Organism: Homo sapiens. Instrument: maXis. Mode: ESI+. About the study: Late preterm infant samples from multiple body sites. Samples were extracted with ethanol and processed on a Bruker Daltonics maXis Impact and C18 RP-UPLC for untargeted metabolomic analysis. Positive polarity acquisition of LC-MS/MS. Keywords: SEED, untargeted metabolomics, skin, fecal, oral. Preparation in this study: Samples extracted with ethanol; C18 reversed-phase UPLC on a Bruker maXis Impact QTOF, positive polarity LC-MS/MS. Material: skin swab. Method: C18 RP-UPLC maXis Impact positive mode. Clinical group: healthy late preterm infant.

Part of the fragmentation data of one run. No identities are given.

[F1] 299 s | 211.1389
Mass | 105.0358 | 149.0628 | 106.0390 | 95.0504 | 91.0585 | 95.0884 | 105.0718 | 151.1163 | 79.0565 | 81.0690 | 77.0396 | 150.0736 | 107.0885 | 67.0567 | 109.0676
Rel. Int. | 100 | 49 | 12 | 11 | 7 | 7 | 7 | 6 | 6 | 6 | 5 | 5 | 5 | 4 | 4

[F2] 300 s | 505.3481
Mass | 505.3468 | 503.3152 | 503.2773 | 233.0830 | 267.1632 | 227.1303 | 261.1130 | 502.3032 | 125.0986 | 163.1177 | 228.1326
Rel. Int. | 100 | 19 | 11 | 10 | 9 | 9 | 7 | 7 | 5 | 5 | 4

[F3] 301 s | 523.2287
Mass | 523.2283 | 463.2056 | 403.1843 | 521.3221 | 117.0726 | 464.2074 | 143.0883 | 201.1295 | 261.1169 | 343.1585 | 520.3109 | 283.1442 | 520.3730 | 337.1127 | 463.1285 | 404.1967 | 285.0717 | 521.2004 | 125.0990 | 263.0836 | 202.1362 | 267.0557 | 289.1965 | 261.1444 | 183.1209
Rel. Int. | 100 | 55 | 29 | 28 | 20 | 18 | 14 | 12 | 11 | 11 | 10 | 9 | 9 | 8 | 7 | 7 | 7 | 6 | 6 | 6 | 6 | 6 | 6 | 6 | 5

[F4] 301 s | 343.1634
Mass | 105.0358 | 163.0802 | 149.0619 | 106.0376 | 125.1004 | 164.0849 | 211.1417 | 229.0838 | 137.0990 | 215.0284 | 293.2177 | 95.0883 | 133.1044 | 123.0828 | 157.1294
Rel. Int. | 100 | 90 | 22 | 14 | 8 | 7 | 7 | 6 | 6 | 6 | 5 | 5 | 5 | 5 | 5

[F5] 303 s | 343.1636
Mass | 163.0786 | 105.0349 | 149.0636 | 106.0407 | 164.0884 | 105.0701 | 153.0947 | 117.0710
Rel. Int. | 100 | 95 | 13 | 12 | 9 | 7 | 6 | 5

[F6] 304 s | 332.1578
Mass | 149.0634 | 105.0359 | 150.0667 | 106.0377 | 215.0255 | 121.1066 | 197.0114 | 119.0871
Rel. Int. | 100 | 23 | 11 | 2 | 2 | 1 | 1 | 1

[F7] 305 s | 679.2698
Mass | 365.1450 | 337.1144 | 366.1484 | 353.2415 | 338.1136 | 369.2023 | 387.2089 | 351.2255 | 385.2050 | 367.1611 | 677.4022 | 365.2070 | 367.2187 | 349.2047 | 409.1763 | 285.1055 | 676.3815 | 367.0962 | 243.1373 | 363.1883
Rel. Int. | 100 | 46 | 25 | 7 | 6 | 5 | 5 | 4 | 4 | 4 | 4 | 3 | 3 | 3 | 2 | 2 | 2 | 2 | 2 | 2

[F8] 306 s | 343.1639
Mass | 105.0354 | 163.0802 | 215.0256 | 164.0840 | 263.2062 | 149.0637 | 151.1134 | 291.2019 | 107.0522 | 107.0888 | 93.0711 | 106.0393 | 119.0863 | 95.0516 | 217.2022 | 149.0956
Rel. Int. | 100 | 86 | 11 | 10 | 9 | 8 | 7 | 7 | 6 | 6 | 6 | 5 | 5 | 5 | 5 | 5

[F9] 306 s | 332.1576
Mass | 149.0635 | 121.0309 | 105.0344 | 165.0580 | 150.0667 | 106.0385 | 122.0361 | 166.0624 | 215.0247 | 131.0862
Rel. Int. | 100 | 17 | 16 | 16 | 7 | 2 | 2 | 2 | 1 | 1

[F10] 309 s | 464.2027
Mass | 149.0632 | 149.0282 | 105.0358 | 233.0835 | 241.1512 | 150.0658 | 193.0906 | 461.2639 | 125.0979 | 249.1170 | 245.1462 | 215.0263 | 203.1315 | 462.3015 | 171.1131 | 89.0615
Rel. Int. | 100 | 27 | 16 | 11 | 11 | 9 | 8 | 7 | 6 | 5 | 5 | 5 | 5 | 5 | 5 | 4

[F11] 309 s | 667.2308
Mass | 353.1083 | 337.1134 | 354.1146 | 338.1163 | 353.2441 | 622.0427 | 387.2154 | 665.4105 | 355.1192 | 335.1906 | 351.1951 | 335.2240 | 665.3682 | 371.1786 | 339.1251 | 365.1457 | 623.0477 | 609.2703 | 337.2055 | 353.1909 | 227.1426 | 338.2149
Rel. Int. | 100 | 52 | 23 | 10 | 5 | 4 | 3 | 3 | 3 | 3 | 3 | 3 | 3 | 2 | 2 | 2 | 2 | 2 | 2 | 1 | 1 | 1

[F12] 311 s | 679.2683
Mass | 365.1448 | 337.1129 | 366.1495 | 353.1104 | 338.1144 | 367.1474 | 367.1886 | 387.1998 | 351.1976 | 677.4040 | 677.3596 | 365.2405 | 363.2242 | 337.2054 | 676.3757 | 347.1891 | 365.2863 | 363.1895 | 321.1745
Rel. Int. | 100 | 59 | 22 | 18 | 9 | 5 | 5 | 4 | 4 | 4 | 3 | 3 | 3 | 3 | 3 | 2 | 2 | 2 | 2

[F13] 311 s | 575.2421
Mass | 337.1128 | 261.1167 | 365.1470 | 338.1163 | 262.1208 | 573.3335 | 201.1311 | 366.1498 | 387.2099 | 572.3524 | 337.0379 | 125.1014 | 572.0510 | 107.0867 | 263.1362 | 339.1190 | 149.1019 | 171.1069 | 335.1794 | 437.2633 | 321.1771
Rel. Int. | 100 | 47 | 20 | 19 | 8 | 4 | 3 | 3 | 3 | 3 | 2 | 2 | 2 | 2 | 2 | 2 | 2 | 2 | 2 | 2 | 2

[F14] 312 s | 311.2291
Mass | 149.0631 | 105.0354 | 149.0996 | 309.2123 | 119.0887 | 137.0648 | 123.0821 | 91.0564 | 309.2608 | 97.1018 | 147.0846 | 159.1191 | 193.1303 | 107.0892 | 109.0688 | 107.0518 | 275.2090 | 81.0703 | 109.0988 | 77.0406 | 237.1055
Rel. Int. | 100 | 38 | 13 | 11 | 8 | 8 | 7 | 7 | 7 | 7 | 7 | 6 | 6 | 6 | 6 | 6 | 5 | 5 | 5 | 5 | 5

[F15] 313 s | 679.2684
Mass | 353.1088 | 365.1452 | 337.1136 | 366.1477 | 338.1190 | 354.1088 | 351.2226 | 369.2016 | 353.0445 | 349.2030 | 367.1546 | 353.2376 | 367.1247 | 387.2175 | 337.2135 | 363.2143 | 335.1920 | 243.1027 | 261.1109 | 677.3845 | 365.2119 | 365.0677 | 676.3900 | 189.1127
Rel. Int. | 100 | 84 | 46 | 21 | 10 | 10 | 4 | 4 | 4 | 3 | 3 | 3 | 3 | 3 | 3 | 3 | 2 | 2 | 2 | 2 | 2 | 2 | 2 | 2

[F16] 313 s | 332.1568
Mass | 149.0631 | 165.0586 | 105.0358 | 121.0309 | 150.0665 | 166.0618 | 122.0341 | 106.0380 | 151.0712 | 197.0181 | 95.0516
Rel. Int. | 100 | 31 | 27 | 18 | 10 | 2 | 2 | 2 | 1 | 1 | 1

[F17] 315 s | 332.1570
Mass | 149.0631 | 105.0354 | 165.0585 | 150.0653 | 121.0312 | 166.0598 | 95.0871 | 121.1051 | 106.0418 | 109.1036 | 215.0294 | 107.0888 | 123.1184 | 122.0343 | 125.1015 | 77.0393 | 135.1198
Rel. Int. | 100 | 23 | 17 | 10 | 9 | 3 | 2 | 2 | 2 | 2 | 2 | 1 | 1 | 1 | 1 | 1 | 1

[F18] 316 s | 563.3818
Mass | 563.3867 | 561.3496 | 337.1139 | 353.1074 | 213.1193 | 251.1292 | 505.3181 | 354.1148 | 227.1319 | 385.3151 | 233.0853 | 447.2765 | 323.1694 | 125.1080 | 219.1406 | 189.1147 | 387.2087 | 245.1418 | 277.1815 | 363.2255 | 373.1880 | 149.0637
Rel. Int. | 100 | 21 | 7 | 6 | 3 | 2 | 2 | 2 | 2 | 2 | 2 | 2 | 2 | 2 | 2 | 2 | 2 | 2 | 2 | 2 | 2 | 2

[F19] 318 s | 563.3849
Mass | 563.3849 | 561.3510 | 227.1320 | 286.1014 | 337.1068 | 447.2895 | 226.0734 | 105.0728 | 415.2405 | 353.1076 | 323.1900 | 213.1143 | 560.3450 | 351.2023 | 373.1985 | 250.0690 | 125.0937 | 349.1554 | 310.1159 | 251.1731 | 251.1350
Rel. Int. | 100 | 15 | 5 | 4 | 3 | 3 | 2 | 2 | 2 | 2 | 2 | 2 | 2 | 2 | 2 | 2 | 1 | 1 | 1 | 1 | 1

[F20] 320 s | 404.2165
Mass | 121.0671 | 105.0718 | 129.0567 | 93.0714 | 147.0694 | 122.0705 | 111.0475 | 106.0748 | 94.0745 | 103.0556 | 105.0354 | 402.2423 | 93.0568 | 83.0512 | 157.1036
Rel. Int. | 100 | 92 | 16 | 15 | 9 | 8 | 8 | 8 | 7 | 6 | 5 | 5 | 5 | 4 | 4

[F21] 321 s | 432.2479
Mass | 139.0531 | 105.0708 | 121.0696 | 417.2833 | 121.0439 | 125.1012 | 97.1032 | 93.0691 | 227.1355 | 429.2893 | 149.0632 | 111.0450 | 137.0968 | 147.0710
Rel. Int. | 100 | 30 | 16 | 13 | 13 | 8 | 8 | 7 | 6 | 6 | 6 | 5 | 5 | 5

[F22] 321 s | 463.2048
Mass | 463.2046 | 347.1208 | 461.2901 | 348.1208 | 461.2523 | 243.0895 | 233.0851 | 139.1155 | 149.0653 | 461.2003 | 155.1118 | 255.1687
Rel. Int. | 100 | 20 | 5 | 4 | 4 | 4 | 4 | 3 | 2 | 2 | 2 | 2

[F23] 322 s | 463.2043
Mass | 463.2048 | 347.1194 | 243.0880 | 461.2710 | 233.0763 | 255.1653 | 227.1339 | 135.1193 | 443.2676 | 105.0373 | 171.1033 | 389.2322
Rel. Int. | 100 | 13 | 6 | 5 | 4 | 3 | 3 | 3 | 2 | 2 | 2 | 2

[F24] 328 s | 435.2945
Mass | 139.0529 | 435.2928 | 433.2666 | 121.0424 | 417.2829 | 140.0557 | 433.2294 | 83.0840 | 141.1298 | 123.1185 | 432.2657 | 109.1015 | 389.2322 | 125.0999 | 399.2750
Rel. Int. | 100 | 55 | 12 | 10 | 7 | 5 | 5 | 4 | 4 | 3 | 3 | 3 | 3 | 3 | 3

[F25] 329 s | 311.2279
Mass | 149.0623 | 105.0353 | 119.0512 | 105.0717 | 109.1008 | 131.0861 | 119.0859 | 91.0562 | 209.1229 | 159.1227 | 309.2111 | 139.1130 | 231.2094 | 165.1327 | 121.1048 | 95.0860 | 107.0535 | 117.0750 | 137.1004
Rel. Int. | 100 | 39 | 13 | 11 | 10 | 9 | 8 | 7 | 7 | 7 | 7 | 7 | 7 | 6 | 6 | 6 | 6 | 5 | 5

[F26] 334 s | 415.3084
Mass | 415.3111 | 413.2913 | 137.1024 | 353.2086 | 371.2214 | 368.3205 | 267.0586
Rel. Int. | 100 | 13 | 4 | 4 | 4 | 4 | 4

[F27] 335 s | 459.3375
Mass | 459.3370 | 457.3222 | 105.0356 | 127.1133 | 211.1458 | 149.0631 | 165.0956 | 263.0827
Rel. Int. | 100 | 16 | 4 | 4 | 4 | 3 | 3 | 3

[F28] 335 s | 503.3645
Mass | 503.3653 | 501.3427 | 501.2864 | 262.1224 | 500.2897 | 353.2083
Rel. Int. | 100 | 11 | 9 | 3 | 3 | 3

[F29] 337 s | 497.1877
Mass | 497.1872 | 261.1152 | 381.1035 | 233.0812 | 495.3076 | 157.0841 | 463.3753 | 147.1215 | 305.1059 | 105.0353 | 89.0604 | 495.2136 | 133.0888 | 283.1792 | 125.0971
Rel. Int. | 100 | 12 | 11 | 9 | 5 | 3 | 3 | 3 | 3 | 3 | 3 | 3 | 2 | 2 | 2

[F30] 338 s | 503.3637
Mass | 503.3629 | 501.2919 | 501.3391 | 501.2570 | 261.1143 | 149.0619 | 262.1194 | 111.1194 | 335.1927
Rel. Int. | 100 | 9 | 8 | 7 | 6 | 5 | 2 | 2 | 2

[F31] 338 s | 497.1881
Mass | 497.1867 | 233.0837 | 381.1025 | 261.1126 | 382.1068 | 495.2995 | 262.1183 | 145.1072 | 234.0855 | 215.0304 | 157.0851 | 89.0636 | 111.0809 | 494.3310
Rel. Int. | 100 | 16 | 14 | 4 | 3 | 3 | 2 | 2 | 1 | 1 | 1 | 1 | 1 | 1

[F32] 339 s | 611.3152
Mass | 611.3176 | 423.2074 | 437.2216 | 609.3612 | 211.0989 | 197.0804 | 125.0956 | 609.2999 | 149.0642 | 608.3372 | 227.1325 | 145.1028 | 424.2091 | 425.2274 | 337.1113 | 189.1162 | 391.1437 | 351.1893
Rel. Int. | 100 | 29 | 12 | 11 | 7 | 7 | 6 | 6 | 4 | 4 | 4 | 4 | 4 | 4 | 4 | 3 | 3 | 3

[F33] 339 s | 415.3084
Mass | 415.3134 | 413.2938 | 81.0720
Rel. Int. | 100 | 30 | 5

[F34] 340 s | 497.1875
Mass | 497.1873 | 233.0828 | 381.1015 | 382.1055 | 261.1171 | 234.0871 | 277.0753 | 383.1091 | 149.0629 | 133.0928 | 495.3058 | 157.0880 | 125.0982 | 305.1139 | 89.0590 | 137.0986 | 495.2642 | 129.0522 | 109.1037 | 125.1352 | 262.1172 | 135.0812 | 494.2991 | 209.1603
Rel. Int. | 100 | 29 | 26 | 5 | 3 | 3 | 2 | 1 | 1 | 1 | 1 | 1 | 1 | 1 | 1 | 1 | 1 | 1 | 1 | 1 | 1 | 1 | 1 | 1

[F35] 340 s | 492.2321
Mass | 149.0620 | 233.0833 | 381.1026 | 163.0776 | 105.0354 | 489.3037 | 489.3498 | 150.0651 | 490.3351 | 489.2576 | 149.0212 | 215.0219 | 225.1133
Rel. Int. | 100 | 41 | 39 | 17 | 16 | 14 | 11 | 10 | 9 | 7 | 7 | 7 | 7

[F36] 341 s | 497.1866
Mass | 497.1859 | 233.0832 | 381.1016 | 277.0745 | 261.1145 | 382.1083 | 129.0562 | 375.1472 | 234.0891 | 495.2938 | 133.0850 | 163.0792 | 278.0747 | 89.0599 | 317.1092 | 105.0357 | 149.0622 | 177.1171 | 494.3462 | 285.0733
Rel. Int. | 100 | 22 | 19 | 15 | 5 | 5 | 5 | 3 | 3 | 2 | 2 | 2 | 2 | 1 | 1 | 1 | 1 | 1 | 1 | 1

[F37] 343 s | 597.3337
Mass | 597.3346 | 409.2283 | 595.3561 | 437.2211 | 189.1170 | 211.0957 | 410.2351 | 227.1305 | 337.1111 | 125.0970 | 407.0664 | 594.3541 | 353.1975 | 369.1984 | 261.1076 | 387.2420 | 595.2659 | 365.1394 | 371.2099 | 438.2390 | 285.1219
Rel. Int. | 100 | 25 | 23 | 7 | 6 | 6 | 6 | 5 | 4 | 4 | 4 | 3 | 2 | 2 | 2 | 2 | 2 | 2 | 2 | 2 | 2

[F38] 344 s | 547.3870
Mass | 547.3831 | 337.1111 | 545.3653 | 338.1158 | 233.0850 | 335.2291 | 337.2378 | 227.1260 | 149.0670 | 544.3425 | 335.2002 | 133.0968 | 234.0876
Rel. Int. | 100 | 64 | 24 | 18 | 14 | 4 | 3 | 2 | 2 | 2 | 2 | 2 | 2

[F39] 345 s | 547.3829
Mass | 547.3865 | 337.1094 | 545.3676 | 338.1117 | 233.0820 | 335.2267 | 339.1148 | 227.1339 | 337.2380 | 234.0848
Rel. Int. | 100 | 70 | 25 | 18 | 17 | 5 | 4 | 3 | 3 | 3

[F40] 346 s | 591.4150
Mass | 591.4177 | 589.4053 | 337.1098 | 227.1313 | 189.1161 | 369.1965 | 589.3120 | 351.2165 | 245.1404 | 387.2435 | 353.2037 | 371.2118 | 588.3600 | 415.2408 | 193.1265 | 293.2147 | 338.1126 | 381.1429 | 335.1848 | 397.2292 | 433.2263 | 275.1189
Rel. Int. | 100 | 15 | 8 | 8 | 6 | 6 | 5 | 5 | 3 | 3 | 3 | 3 | 3 | 3 | 3 | 3 | 3 | 3 | 3 | 2 | 2 | 2

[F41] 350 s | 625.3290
Mass | 622.0392 | 623.0419 | 540.0148 | 625.3304 | 477.9972 | 558.0258 | 476.0031 | 437.2217 | 455.9952 | 413.9843 | 393.9778 | 415.9805 | 541.0204 | 331.9609 | 457.9915 | 351.9652
Rel. Int. | 100 | 25 | 11 | 10 | 5 | 4 | 3 | 3 | 3 | 2 | 2 | 2 | 2 | 1 | 1 | 1

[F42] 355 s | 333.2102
Mass | 149.0618 | 105.0348 | 150.0648 | 333.2071 | 247.0917 | 106.0374 | 331.1946 | 215.0242 | 179.0080 | 151.0678 | 95.0513 | 229.0824
Rel. Int. | 100 | 24 | 15 | 8 | 6 | 5 | 4 | 4 | 3 | 3 | 3 | 2

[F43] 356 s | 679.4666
Mass | 679.4720 | 365.1418 | 337.1102 | 367.2144 | 366.1446 | 677.4509 | 335.2230 | 338.1142 | 367.1580 | 365.2346 | 365.1954 | 336.2312 | 368.2167 | 369.1985 | 337.2439 | 677.3553 | 363.2169 | 366.2372 | 363.1232 | 385.1906 | 349.1470 | 353.2104 | 227.1334 | 321.1894 | 676.3925 | 365.2741 | 366.1946 | 243.1095
Rel. Int. | 100 | 92 | 42 | 18 | 18 | 12 | 11 | 11 | 8 | 8 | 4 | 4 | 4 | 4 | 3 | 3 | 3 | 3 | 3 | 2 | 2 | 2 | 2 | 2 | 2 | 1 | 1 | 1

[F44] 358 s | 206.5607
Mass | 105.0356 | 197.0156 | 179.0035 | 150.9846 | 160.9903 | 77.0389 | 168.9976 | 106.0374 | 95.0493 | 117.0010 | 56.9661
Rel. Int. | 100 | 67 | 57 | 17 | 16 | 15 | 12 | 10 | 10 | 9 | 7

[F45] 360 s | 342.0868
Mass | 105.0345 | 149.0618 | 283.0305 | 150.9865 | 239.0034 | 212.9862 | 195.0132 | 106.0377 | 230.9986 | 168.9980 | 150.0647 | 177.0032 | 163.0777 | 265.0121 | 194.9779 | 95.0501 | 77.0392 | 220.9947 | 214.9896 | 284.0317 | 285.0340 | 240.0060 | 257.0133 | 213.9900 | 226.9891 | 196.0153 | 267.0095 | 213.0210
Rel. Int. | 100 | 72 | 25 | 22 | 22 | 22 | 13 | 9 | 8 | 8 | 7 | 7 | 7 | 6 | 5 | 5 | 5 | 4 | 4 | 4 | 3 | 3 | 3 | 3 | 3 | 2 | 2 | 2

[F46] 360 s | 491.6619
Mass | 334.1009 | 149.0616 | 105.0344 | 475.1131 | 335.1036 | 371.0856 | 215.0261 | 389.0961 | 285.0687 | 476.1169 | 197.0152 | 267.0583 | 150.0647 | 179.0047 | 345.0701 | 273.0815 | 106.0382 | 336.0987 | 372.0895 | 390.0997 | 477.1190 | 249.0474 | 160.9940 | 286.0727
Rel. Int. | 100 | 55 | 31 | 30 | 13 | 12 | 10 | 9 | 9 | 8 | 7 | 6 | 5 | 4 | 3 | 3 | 3 | 2 | 2 | 2 | 2 | 1 | 1 | 1

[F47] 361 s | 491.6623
Mass | 334.1009 | 149.0619 | 105.0346 | 475.1139 | 371.0860 | 335.1036 | 215.0263 | 285.0691 | 389.0964 | 476.1171 | 197.0151 | 267.0585 | 150.0651 | 179.0046 | 345.0702 | 106.0377 | 273.0807 | 372.0901 | 336.0992 | 160.9929 | 477.1190 | 390.0997 | 249.0471 | 286.0723
Rel. Int. | 100 | 56 | 32 | 29 | 13 | 12 | 11 | 9 | 9 | 7 | 7 | 6 | 6 | 4 | 3 | 3 | 3 | 2 | 2 | 2 | 2 | 2 | 2 | 1

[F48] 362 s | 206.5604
Mass | 197.0164 | 105.0354 | 179.0030 | 150.9862 | 160.9943 | 168.9977 | 77.0375 | 95.0533 | 184.0055
Rel. Int. | 100 | 89 | 40 | 20 | 18 | 10 | 10 | 10 | 6

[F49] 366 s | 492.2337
Mass | 334.1011 | 149.0616 | 105.0344 | 475.1137 | 371.0862 | 335.1039 | 215.0263 | 389.0960 | 285.0691 | 476.1165 | 197.0151 | 267.0585 | 150.0652 | 345.0706 | 179.0046 | 336.0989 | 273.0820 | 106.0378 | 372.0905 | 390.0979 | 160.9936 | 477.1189 | 286.0728 | 249.0474
Rel. Int. | 100 | 54 | 30 | 27 | 13 | 10 | 10 | 9 | 9 | 7 | 7 | 6 | 5 | 3 | 3 | 3 | 3 | 3 | 2 | 2 | 1 | 1 | 1 | 1

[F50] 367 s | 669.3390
Mass | 373.2322 | 391.2428 | 353.0841 | 371.2164 | 669.3391 | 374.2378 | 355.2200 | 353.2066 | 389.2252 | 372.2215 | 392.2449 | 354.0893 | 334.1005 | 149.0646 | 667.3246 | 337.1080 | 337.2065 | 355.0868 | 261.1024 | 338.1091 | 369.1980 | 375.2420 | 396.2491 | 359.1807 | 356.2197 | 354.2038 | 377.2233 | 666.4448
Rel. Int. | 100 | 32 | 30 | 22 | 19 | 18 | 15 | 9 | 8 | 6 | 5 | 5 | 5 | 5 | 4 | 4 | 3 | 3 | 3 | 3 | 3 | 3 | 3 | 2 | 2 | 2 | 2 | 2

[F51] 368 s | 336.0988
Mass | 149.0614 | 105.0345 | 215.0265 | 197.0152 | 179.0036 | 150.0656 | 160.9929 | 285.0678 | 106.0374 | 267.0571 | 216.0307 | 233.0366 | 95.0496 | 151.0669 | 77.0398 | 198.0179 | 180.0055 | 249.0468 | 286.0713 | 223.0314 | 268.0646 | 217.0280 | 219.0244 | 107.0398 | 319.0541 | 238.0391 | 199.0112
Rel. Int. | 100 | 85 | 77 | 46 | 23 | 16 | 10 | 10 | 8 | 7 | 7 | 5 | 5 | 4 | 4 | 3 | 2 | 2 | 2 | 2 | 2 | 2 | 1 | 1 | 1 | 1 | 1
